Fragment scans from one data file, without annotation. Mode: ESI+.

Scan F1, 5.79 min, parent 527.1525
265.0970 29
313.1168 20
326.1233 43
335.0956 24
354.1157 100

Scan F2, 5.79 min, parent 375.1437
67.0548 29
75.0441 19
125.0231 20
127.0388 100
149.0596 33
165.0547 42
189.0541 41
213.0744 28
291.0854 36
301.0705 31
339.1217 36

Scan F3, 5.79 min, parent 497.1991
83.0496 18
204.0789 13
231.1377 34
247.1341 44
289.0532 97
411.2003 100

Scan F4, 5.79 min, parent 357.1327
57.0706 10
73.0474 100
81.0341 7
97.0290 51
122.0369 18
143.0484 8
165.0550 13
181.0500 9
285.0092 8
287.0069 50
301.0703 8
321.1121 15
327.1230 30

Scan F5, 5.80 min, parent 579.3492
86.0970 100
119.0495 7
233.0808 7
387.1437 12

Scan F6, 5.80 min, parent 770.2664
70.0658 100
107.0497 32
163.0389 92

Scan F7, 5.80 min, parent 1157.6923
443.6119 100

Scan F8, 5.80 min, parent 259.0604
175.0391 100

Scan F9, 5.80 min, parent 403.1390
97.0290 59
133.1012 81
186.0528 33
223.8011 41
255.0643 100
357.1344 48

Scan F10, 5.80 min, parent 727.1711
142.7311 50
163.0386 100

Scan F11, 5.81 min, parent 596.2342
85.0290 42
93.0339 76
145.0286 95
147.0435 100
203.0708 75
261.0749 36
322.0826 40

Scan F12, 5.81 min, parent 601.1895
91.0546 100
129.1017 46
203.0519 63

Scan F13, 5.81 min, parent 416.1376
57.0706 100
85.0655 9
100.0220 68
119.0495 9
165.0550 14
169.0490 7
310.1472 14

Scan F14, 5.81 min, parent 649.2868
70.0658 100
129.1019 38

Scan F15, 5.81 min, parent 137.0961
56.5320 95
57.9756 92
61.2053 97
67.0544 100

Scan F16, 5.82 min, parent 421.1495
69.0341 56
85.0652 54
105.0702 54
121.0650 41
122.0716 29
131.0855 52
163.0391 35
173.1334 45
191.0340 47
209.0603 70
227.0704 95
243.0655 33
261.0748 39
287.0550 88
367.1173 61
385.1292 100

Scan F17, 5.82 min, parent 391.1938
80.6294 80
85.0285 100
153.5286 88

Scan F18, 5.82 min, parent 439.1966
69.0342 10
105.0704 9
121.1013 13
133.1013 95
147.0441 100
231.1022 15

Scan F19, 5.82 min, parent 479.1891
76.9711 20
198.0456 20
274.0468 30
289.0529 100

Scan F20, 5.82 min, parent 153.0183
65.0392 27
85.0290 100
107.0495 33
111.0444 20
123.0445 11
139.0402 7

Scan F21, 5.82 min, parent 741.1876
78.4339 72
215.7239 100

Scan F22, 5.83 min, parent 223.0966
97.0653 26
181.0859 17
223.0965 100

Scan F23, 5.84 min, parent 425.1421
67.0546 19
81.0342 23
119.0855 21
130.0498 28
161.0576 33
199.1121 50
227.1070 100

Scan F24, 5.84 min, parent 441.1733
86.0969 20
147.0445 68
193.1196 19
261.0746 23
289.0529 100
355.1754 39

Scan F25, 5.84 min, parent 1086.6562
207.1131 100

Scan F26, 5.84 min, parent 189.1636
91.0547 18
133.1013 100
189.1638 73

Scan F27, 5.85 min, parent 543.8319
84.0813 58
119.0493 10
136.0757 100
207.1151 16
235.1073 10
283.1412 8
457.2394 9
525.2341 9

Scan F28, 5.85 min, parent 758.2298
160.5910 75
223.7972 100

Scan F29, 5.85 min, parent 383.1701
55.0184 7
57.0706 9
79.0548 16
87.0085 6
97.0289 100
107.0857 40
119.0857 19
131.0855 13
142.0778 7
159.0812 9
187.1121 21
351.0823 7

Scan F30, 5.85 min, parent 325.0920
107.0495 13
135.0442 100

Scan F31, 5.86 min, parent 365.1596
57.0342 45
79.0547 93
81.0706 90
85.0290 100
129.0698 76
151.0766 47
171.1169 49
205.0858 98
301.1444 72

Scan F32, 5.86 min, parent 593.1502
271.0601 28
315.0492 20
330.0732 100

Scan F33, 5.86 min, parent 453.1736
216.0782 30
245.1173 100

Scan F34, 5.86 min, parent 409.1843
163.0388 35
191.0705 18
204.0777 100

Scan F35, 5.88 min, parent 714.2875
56.0499 53
297.4750 43
339.1340 100

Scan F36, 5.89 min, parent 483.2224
57.0705 19
67.0548 42
81.0705 53
91.0549 23
97.0287 27
119.0853 100
143.0858 28
145.1014 62
173.1322 39
175.1478 31
205.1577 21
235.0965 29

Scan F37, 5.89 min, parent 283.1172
55.0183 41
79.0547 30
85.0650 50
93.0700 41
119.0855 15
127.0754 100
157.0493 23
181.0491 68
255.0646 23
268.9772 40

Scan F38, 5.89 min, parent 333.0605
161.0234 5
287.0550 100

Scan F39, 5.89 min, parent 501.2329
67.0549 26
85.0288 54
95.0858 27
107.0857 58
145.1011 18
147.1166 43
173.1330 18
177.1270 29
206.2327 14
235.1692 100
457.2416 26

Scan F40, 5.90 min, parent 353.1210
85.0289 37
156.1378 44
191.0703 77
321.1121 100

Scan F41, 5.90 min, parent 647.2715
183.0362 44
243.1133 100

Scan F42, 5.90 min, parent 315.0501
161.0234 8
203.0696 9
271.0583 6
272.0670 36
299.0547 10
315.0490 100

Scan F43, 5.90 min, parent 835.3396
114.8478 100

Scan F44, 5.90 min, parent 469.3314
67.0548 18
79.0545 15
91.0545 21
105.0182 8
117.0698 10
130.0657 10
143.0856 11
201.1636 49
217.1588 15
245.1543 8
293.0424 100

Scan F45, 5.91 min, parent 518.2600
81.0338 37
109.1009 39
127.0389 80
159.1165 25
189.1650 100
219.2440 51

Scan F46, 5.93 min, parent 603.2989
74.2489 39
293.0751 47
341.1474 100

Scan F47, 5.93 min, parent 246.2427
57.0705 9
246.2426 100

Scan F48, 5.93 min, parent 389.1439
85.0289 100
109.0284 21
179.0850 19
197.0957 23
225.0901 39
285.1115 56

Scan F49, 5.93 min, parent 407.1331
79.0549 19
95.0863 21
109.1014 20
145.0651 49
159.0798 19
205.0870 51
217.0858 100
245.0986 81
275.1287 41

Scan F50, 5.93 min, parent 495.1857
149.0966 6
175.0751 5
176.0832 56
204.0781 100

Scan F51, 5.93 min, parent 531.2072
57.0341 10
71.0863 15
81.0704 100
121.0291 13
151.0393 18
185.0595 17
237.1120 15
243.0641 15
261.1126 24
277.1084 12
297.1126 15
303.1228 75
333.1331 24
357.1315 43
369.1331 56
441.1532 29

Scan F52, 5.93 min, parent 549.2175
57.0705 6
79.0547 7
205.0499 6
243.0660 6
249.1116 6
255.0664 16
273.1121 10
301.0709 100
333.1323 19
369.1328 17
435.1628 10

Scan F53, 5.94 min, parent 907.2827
166.4812 100

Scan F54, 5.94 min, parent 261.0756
65.0392 14
81.0707 6
117.0704 9
121.0288 18
131.0494 13
139.0389 7
147.0435 14
153.0703 12
157.0648 28
185.0598 12
201.0921 7
261.0762 100

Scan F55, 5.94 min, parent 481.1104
145.1006 14
215.1430 16
289.0536 40
437.1208 100

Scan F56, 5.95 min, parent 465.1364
79.0551 8
159.1172 10
199.1485 13
201.0521 39
286.0464 10
287.0550 100
379.1368 96

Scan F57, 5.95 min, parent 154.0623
81.0339 7
111.0445 31
139.0390 100

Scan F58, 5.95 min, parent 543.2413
72.0813 32
84.0811 39
243.0479 34
439.2318 41
455.1880 80
481.2402 100
507.2216 84

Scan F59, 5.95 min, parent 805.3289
56.8500 41
67.2814 37
217.4966 100
217.5175 49

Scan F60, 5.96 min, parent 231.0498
69.0341 100
97.0290 15
105.0703 10
171.1166 7
203.1434 6
